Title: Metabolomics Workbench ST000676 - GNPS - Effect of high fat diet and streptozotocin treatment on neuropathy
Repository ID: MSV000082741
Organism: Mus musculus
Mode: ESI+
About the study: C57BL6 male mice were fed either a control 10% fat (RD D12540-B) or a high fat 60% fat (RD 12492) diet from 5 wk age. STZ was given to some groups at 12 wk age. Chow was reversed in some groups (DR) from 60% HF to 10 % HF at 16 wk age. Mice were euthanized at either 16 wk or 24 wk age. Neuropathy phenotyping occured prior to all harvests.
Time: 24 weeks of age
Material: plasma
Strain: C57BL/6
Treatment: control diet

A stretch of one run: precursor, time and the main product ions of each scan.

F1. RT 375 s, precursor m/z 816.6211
strong (>30%): 758.5709
medium (5-30%): 184.0730 816.6210

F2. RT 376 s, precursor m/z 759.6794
strong (>30%): 184.0722 185.0741
medium (5-30%): 86.0971 124.9994 184.8568 184.9638 497.3431 757.1533
weak (<5%): 496.3399

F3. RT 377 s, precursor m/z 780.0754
strong (>30%): 184.0727 597.4857 721.4725 758.5649 759.5743 760.5782
medium (5-30%): 185.0761 575.5059
weak (<5%): 146.9815

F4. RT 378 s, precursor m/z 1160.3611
strong (>30%): 758.5732 780.5483 782.5695 804.5556
medium (5-30%): 184.0716 721.4797 781.5577
weak (<5%): 759.5721

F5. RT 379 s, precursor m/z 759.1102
strong (>30%): 184.0722
medium (5-30%): 124.9992 185.0746 757.1530
weak (<5%): 86.0972

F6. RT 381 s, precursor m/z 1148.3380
strong (>30%): 758.5709 780.5524 1148.3401
medium (5-30%): 184.0734 721.4764 781.5385
weak (<5%): 759.5629

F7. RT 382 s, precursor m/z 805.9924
strong (>30%): 184.0725 623.5038 747.4960 784.5812 785.5911 786.5920
medium (5-30%): 601.5181 747.5699 780.5533 781.5572
weak (<5%): 185.0768 746.4812

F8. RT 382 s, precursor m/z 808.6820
strong (>30%): 184.0719
medium (5-30%): 124.9990 184.9610 522.3549 806.0094
weak (<5%): 86.0970 185.1670

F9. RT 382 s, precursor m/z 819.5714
strong (>30%): 184.0725 808.5897
medium (5-30%): 630.5576 647.5037 650.5257 761.5803 771.4973 772.4896 806.5691 807.5698 809.5785
weak (<5%): 648.4929 747.4973 748.5035 784.6083

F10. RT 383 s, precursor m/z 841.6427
strong (>30%): 758.5769 783.5755
medium (5-30%): 184.0722
weak (<5%): 782.5770

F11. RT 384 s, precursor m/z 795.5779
strong (>30%): 784.5870 795.5776
medium (5-30%): 184.0728 623.5030 747.4944 785.5904

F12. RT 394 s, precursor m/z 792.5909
strong (>30%): 734.5697 792.5925
medium (5-30%): 184.0729
weak (<5%): 651.5329

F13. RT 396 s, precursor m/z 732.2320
strong (>30%): 184.0726
medium (5-30%): 185.0753
weak (<5%): 714.6027

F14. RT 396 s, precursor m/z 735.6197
strong (>30%): 184.0726 185.0755
medium (5-30%): 124.9994 733.2294

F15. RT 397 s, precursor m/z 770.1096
strong (>30%): 184.0727 761.5837
medium (5-30%): 185.0756 756.5515 757.5533 760.5869 762.5904

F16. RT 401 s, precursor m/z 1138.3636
strong (>30%): 734.5716 756.5408 756.5707 760.5794 782.5721 1138.3527
medium (5-30%): 184.0740 697.4661 697.4940 723.4842 734.6012 757.5914 760.6343 761.5454 761.5857 762.5799 782.5445 782.6024 783.5754
weak (<5%): 723.5383 731.6093 757.5350 810.6001

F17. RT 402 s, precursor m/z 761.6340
strong (>30%): 184.0717 185.0739
medium (5-30%): 124.9990 184.8564 497.3425 759.1638
weak (<5%): 86.0965 184.9630 496.3394

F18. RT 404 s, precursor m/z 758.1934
strong (>30%): 184.0726

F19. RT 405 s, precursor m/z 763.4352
strong (>30%): 184.0724 185.0752 186.0768
medium (5-30%): 761.1613
weak (<5%): 187.0795

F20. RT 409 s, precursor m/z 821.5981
strong (>30%): 810.6035
medium (5-30%): 184.0731 649.5189 773.5131 808.5876 811.6065
weak (<5%): 812.6054

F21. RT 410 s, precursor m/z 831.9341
strong (>30%): 184.0733 649.5150 773.5038 810.6011 811.6020
medium (5-30%): 786.6065 812.5993 812.6259
weak (<5%): 185.0803 506.3582 787.5974

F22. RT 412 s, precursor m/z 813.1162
strong (>30%): 184.0725 185.0758
medium (5-30%): 186.0767
weak (<5%): 124.9995

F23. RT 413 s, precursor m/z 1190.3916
strong (>30%): 786.6017 808.5857
medium (5-30%): 749.5026 809.5873 1190.3914
weak (<5%): 184.0735 787.6025

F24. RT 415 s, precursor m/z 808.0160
strong (>30%): 184.0722 749.5040 786.6025 787.6055
medium (5-30%): 603.5378 625.5162 788.6035

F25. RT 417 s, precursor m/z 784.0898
strong (>30%): 184.0729
medium (5-30%): 758.5718 775.6000 780.5220
weak (<5%): 724.4969 759.5777 781.5598

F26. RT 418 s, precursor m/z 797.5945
strong (>30%): 786.6021
medium (5-30%): 184.0726 608.5684 625.5175 738.5140 749.5099

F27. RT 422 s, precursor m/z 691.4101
strong (>30%): 413.2671 691.4186
medium (5-30%): 184.0726 301.1430

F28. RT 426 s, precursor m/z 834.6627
strong (>30%): 651.5326 775.5258
medium (5-30%): 146.9805 184.0721 629.5521 831.9338

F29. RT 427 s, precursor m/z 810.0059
strong (>30%): 184.0723 784.5847 785.5894
medium (5-30%): 146.9801 604.5355 626.5176 651.5292 725.5014 726.4976 750.5190 762.6122 763.6124 775.5269 782.6000 801.6116 807.6348
weak (<5%): 579.5417 652.5359 749.5415 764.5985 776.5203 782.5427 786.5884 787.6039 790.6246

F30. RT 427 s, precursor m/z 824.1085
strong (>30%): 184.0724 812.6163 813.6201
medium (5-30%): 651.5328 824.1078
weak (<5%): 775.5294

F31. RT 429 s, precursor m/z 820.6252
strong (>30%): 762.6031 820.6289
medium (5-30%): 184.0729

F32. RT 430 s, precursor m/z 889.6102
strong (>30%): 219.1739 799.5133 807.6410
medium (5-30%): 163.1110 184.0719 362.1685 524.2836 564.3413 581.3500 624.5692 686.3632 686.3912 687.4007 742.4482 743.4567 748.5710 788.6223 798.4992 802.6153 807.6078
weak (<5%): 525.2750 580.3310 748.5463 801.6115

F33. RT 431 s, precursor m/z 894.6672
strong (>30%): 836.6122 894.6672
medium (5-30%): 184.0726
weak (<5%): 763.6113

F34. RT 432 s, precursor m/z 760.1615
strong (>30%): 184.0728
weak (<5%): 185.0747

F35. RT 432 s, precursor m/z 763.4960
strong (>30%): 184.0724 185.0751
medium (5-30%): 124.9996 761.1704

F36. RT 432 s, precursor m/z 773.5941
strong (>30%): 184.0727 762.6001
medium (5-30%): 185.0760 632.5604 725.5061

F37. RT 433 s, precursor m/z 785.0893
strong (>30%): 184.0732
medium (5-30%): 579.5353 601.5182 602.5227 725.5108 726.5172 762.6024
weak (<5%): 763.6111 785.0900

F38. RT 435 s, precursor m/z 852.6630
strong (>30%): 574.5182
medium (5-30%): 184.0744 811.6099 812.6202
weak (<5%): 301.1471 792.5234 810.5821 810.6075

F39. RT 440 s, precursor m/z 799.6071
strong (>30%): 184.0721 788.6171
medium (5-30%): 627.5307 751.5214 764.5202 765.5278 789.6203

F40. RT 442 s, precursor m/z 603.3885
strong (>30%): 369.3534
medium (5-30%): 241.1987

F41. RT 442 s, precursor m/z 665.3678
strong (>30%): 567.2612 623.3304 665.3740
medium (5-30%): 159.0801 177.0901 215.1446 259.0722 271.2032 279.1161 315.1360 353.1924 361.1039 511.2030
weak (<5%): 297.1246 447.2345 605.3086

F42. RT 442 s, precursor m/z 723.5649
strong (>30%): 582.5472 723.5665
medium (5-30%): 580.5384 581.5417

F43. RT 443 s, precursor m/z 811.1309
strong (>30%): 184.0727
medium (5-30%): 627.5342 751.5232 752.5314
weak (<5%): 628.5344

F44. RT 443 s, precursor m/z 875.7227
strong (>30%): 788.6158
medium (5-30%): 184.0730 817.6479

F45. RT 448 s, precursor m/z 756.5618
strong (>30%): 576.5721 615.5690 738.6266
medium (5-30%): 236.2363 264.2682 558.5620 594.5834

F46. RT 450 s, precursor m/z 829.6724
strong (>30%): 829.6761
medium (5-30%): 184.0727 821.6520 822.6581
weak (<5%): 632.5754 638.5676 638.5974 646.4832 653.5535 654.5686 762.5772 763.5757 769.5090 770.4660 770.4886 770.5463 771.6141 777.5248 777.5526 778.5308 796.6319 811.6543 820.6420 823.6647

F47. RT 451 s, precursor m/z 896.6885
strong (>30%): 838.6353 896.6772
medium (5-30%): 184.0730 836.6118

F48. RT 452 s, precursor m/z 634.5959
strong (>30%): 634.5944
medium (5-30%): 239.1463 311.2606 337.2763 339.2899 599.4994 617.5160
weak (<5%): 89.0599 133.0860 147.1206 201.1641 261.2221 263.2427 269.2262 289.2594 309.2789 313.2692 313.2891 335.2469 335.2644 361.2642 369.3566 599.5237 617.1796 617.2027 617.4101 617.4315 617.5390

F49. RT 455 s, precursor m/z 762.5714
strong (>30%): 184.0719 621.5630
medium (5-30%): 607.3871 663.4548

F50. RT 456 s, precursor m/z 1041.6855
strong (>30%): 1041.6978
medium (5-30%): 219.1737 468.2501 570.3356 670.2745 788.4825 892.5880 1006.6628
weak (<5%): 384.1845 412.1754 456.2507 456.2685 570.3088 686.4347 726.3238 726.3456 752.4630 763.5649 782.4104 788.5483 808.5283 825.5426 825.5778 838.4765 899.5334 979.5828 981.5634 1006.6942

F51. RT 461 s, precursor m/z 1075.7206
strong (>30%): 685.4363 1075.7073
medium (5-30%): 413.2646
